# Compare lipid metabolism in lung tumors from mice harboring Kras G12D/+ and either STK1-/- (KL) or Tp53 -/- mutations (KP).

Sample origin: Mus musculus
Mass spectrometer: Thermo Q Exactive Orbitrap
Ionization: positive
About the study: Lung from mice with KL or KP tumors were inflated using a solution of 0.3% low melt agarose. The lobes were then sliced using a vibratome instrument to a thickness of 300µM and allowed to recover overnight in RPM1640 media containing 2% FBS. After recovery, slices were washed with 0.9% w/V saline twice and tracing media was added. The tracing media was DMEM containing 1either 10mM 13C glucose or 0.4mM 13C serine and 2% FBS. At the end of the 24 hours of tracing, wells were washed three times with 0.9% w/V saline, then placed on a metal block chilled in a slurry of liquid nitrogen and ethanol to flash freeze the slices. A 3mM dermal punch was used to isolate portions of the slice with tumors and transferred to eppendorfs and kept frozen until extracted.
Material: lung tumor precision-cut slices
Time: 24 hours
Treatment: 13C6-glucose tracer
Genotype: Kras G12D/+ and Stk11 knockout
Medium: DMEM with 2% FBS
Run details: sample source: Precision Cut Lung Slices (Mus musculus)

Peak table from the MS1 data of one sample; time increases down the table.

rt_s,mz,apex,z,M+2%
752,841.578,7.4e5,-,-
753,782.603,3.9e6,-,-
753,537.535,3.6e6,1,-
753,809.587,2.4e6,-,-
753,1455.154,2.0e6,1,46
753,812.544,1.8e6,-,-
753,739.653,1.7e6,-,-
753,745.671,1.6e6,1,-
753,583.512,1.5e6,-,-
753,751.694,1.3e6,-,-
753,743.667,1.3e6,-,-
753,764.522,7.5e5,-,-
753,679.547,1.2e6,-,-
753,858.598,1.1e6,-,-
753,1565.121,9.8e5,-,-
753,551.503,9.1e5,-,-
753,1516.157,7.2e5,-,-
754,829.678,4.4e6,1,-
754,742.572,4.3e6,1,-
754,1480.164,2.1e6,1,52
754,1554.188,1.9e6,1,-
754,741.660,7.9e5,-,-
754,853.673,7.5e5,-,-
754,861.668,6.8e5,-,-
754,726.611,4.5e6,1,108
754,1556.198,3.7e6,1,57
754,790.559,2.9e6,1,-
754,1499.213,1.6e6,1,43
754,816.551,1.6e6,-,-
754,749.687,1.4e6,-,-
754,771.637,1.2e6,-,-
754,831.634,1.0e6,-,-
754,772.696,1.0e6,-,-
754,1648.220,6.9e5,-,-
755,821.624,6.7e6,1,15
755,746.596,6.3e6,-,-
755,678.544,2.6e6,-,-
755,970.719,2.3e6,1,-
755,1454.148,2.2e6,-,-
755,758.603,1.5e6,-,-
755,778.627,1.3e6,-,-
755,1515.199,1.0e6,-,-
755,1489.178,7.8e5,-,-
755,653.550,7.0e5,-,-
755,730.540,7.1e6,1,-
755,684.203,5.9e6,1,43
755,764.559,3.5e6,1,-
755,1464.173,2.3e6,1,-
755,1513.140,1.5e6,-,-
755,1580.201,1.0e6,1,-
755,1446.088,8.6e5,-,-
755,716.523,8.2e5,-,-
756,778.575,3.1e6,1,-
756,797.623,2.9e6,-,-
756,1470.089,1.9e6,1,60
756,1497.106,1.5e6,1,50
756,1422.125,1.4e6,1,-
756,1339.874,1.1e6,-,-
756,1436.104,8.0e5,-,-
756,618.508,7.2e5,-,-
756,1462.160,7.0e5,-,-
756,767.679,6.8e5,-,-
756,635.535,3.4e6,1,-
756,716.590,2.2e6,1,-
756,615.498,1.3e6,-,-
756,687.200,9.5e5,-,-
756,1447.132,6.9e5,-,-
756,828.641,6.5e5,-,-
757,632.525,4.7e6,1,-
757,1404.079,3.4e6,1,47
757,561.524,2.7e6,1,-
757,802.574,2.3e6,1,-
757,713.580,1.2e6,-,-
757,712.576,1.1e6,-,-
757,1420.111,7.0e5,-,-
757,825.773,4.2e6,1,-
757,862.785,2.8e6,-,-
757,575.540,2.4e6,-,-
757,1466.184,1.9e6,1,-
757,1496.102,1.7e6,-,-
757,840.575,1.5e6,-,-
757,816.588,8.9e5,-,-
757,570.509,7.4e5,-,-
758,797.652,7.2e6,1,17
758,1454.095,5.6e6,1,47
758,714.584,2.3e6,1,-
758,852.801,2.2e6,-,-
758,1520.104,1.5e6,1,-
758,1448.140,1.5e6,1,-
758,1472.142,1.1e6,-,-
758,769.615,9.7e5,-,-
758,598.540,8.1e5,-,-
758,1470.129,6.8e5,-,-
758,608.525,6.0e6,1,13
758,756.634,4.9e6,1,-
758,814.773,3.6e6,1,-
758,540.503,3.2e6,1,-
758,1504.111,3.2e6,1,-
758,1512.135,1.4e6,-,-
758,808.621,1.3e6,-,-
758,1490.189,1.3e6,1,-
758,1496.145,1.1e6,1,-
758,1541.211,1.0e6,1,-
758,1007.883,9.0e5,-,-
759,611.534,3.8e6,1,-
759,924.802,2.4e6,1,-
759,1498.156,2.2e6,1,50
759,574.491,1.7e6,-,-
759,692.524,1.2e6,-,-
759,730.614,1.2e6,-,-
759,875.710,1.1e6,-,-
759,1562.152,8.7e5,-,-
759,773.699,7.2e5,-,-
759,576.497,2.1e6,1,-
759,866.645,1.3e6,-,-
759,1522.115,1.2e6,1,55
759,956.806,9.7e5,1,-
760,1559.217,2.9e6,1,-
760,846.637,2.2e6,1,-
760,1492.203,2.1e6,1,-
760,607.391,1.9e6,1,-
760,1478.095,1.5e6,1,91
760,1564.165,1.5e6,1,-
760,1583.217,1.4e6,-,-
760,903.811,1.1e6,-,-
760,867.648,1.1e6,-,-
760,912.647,1.0e6,-,-
760,1567.180,8.6e5,1,-
760,1473.103,8.3e5,-,-
760,1607.218,7.1e5,-,-
760,535.472,6.5e5,-,-
760,813.770,6.2e6,-,-
760,573.487,2.9e6,-,-
760,707.568,2.9e6,1,22
760,758.646,2.1e6,-,-
760,685.435,1.8e6,1,-
760,819.638,1.7e6,-,-
760,1546.118,1.2e6,-,-
760,1006.880,1.1e6,-,-
760,689.514,1.0e6,-,-
760,826.662,9.6e5,-,-
760,828.669,9.4e5,-,-
760,1624.222,8.6e5,1,-
760,1563.155,8.6e5,-,-
760,1544.106,7.6e5,1,-
760,978.847,7.6e5,-,-
760,885.774,7.4e5,-,-
760,862.821,6.6e5,-,-
760,1450.152,6.5e5,-,-
761,779.568,7.1e6,-,-
761,1342.927,5.4e6,1,45
761,848.616,3.2e6,1,-
761,733.594,1.8e6,-,-
761,1510.205,1.6e6,-,-
761,1588.166,1.3e6,-,-
761,1543.223,1.0e6,1,-
761,563.540,1.0e6,-,-
761,629.550,6.9e5,-,-
761,831.680,6.4e5,-,-
761,1558.213,2.7e6,-,-
761,1522.164,1.2e6,1,-
762,798.540,3.4e6,1,-
762,1589.171,2.3e6,1,-
762,1566.174,7.6e5,-,-
762,835.668,4.8e6,1,15
762,1509.201,2.6e6,-,-
762,1547.123,1.2e6,1,-
762,1511.208,1.1e6,1,38
762,1608.226,1.1e6,1,82
762,624.236,9.6e5,-,-
762,1550.188,6.5e5,-,-
763,1552.110,2.1e6,1,68
763,1561.225,1.5e6,1,-
763,1508.198,1.5e6,-,-
763,853.804,1.3e6,-,-
763,647.503,1.1e6,-,-
763,808.775,9.4e5,-,-
763,936.750,8.7e5,1,-
764,566.550,4.8e6,1,-
764,548.540,4.7e6,1,-
764,735.608,1.7e6,-,-
764,668.523,1.6e6,-,-
764,524.540,1.4e6,-,-
764,1532.134,1.2e6,-,-
764,665.514,2.4e6,1,-
764,1528.110,2.3e6,1,-
764,1538.152,1.6e6,1,-
764,1574.211,1.5e6,1,-
764,1573.189,9.2e5,-,-
764,1549.188,8.3e5,-,-
765,1582.212,1.1e6,-,-
765,1134.787,1.0e6,1,-
765,1546.165,8.3e5,-,-
765,804.629,7.1e5,-,-
765,776.647,7.2e6,-,-
765,775.645,6.5e6,-,-
765,774.642,6.4e6,-,-
765,781.664,4.8e6,1,44
765,771.630,4.1e6,1,106
765,720.555,4.0e6,1,-
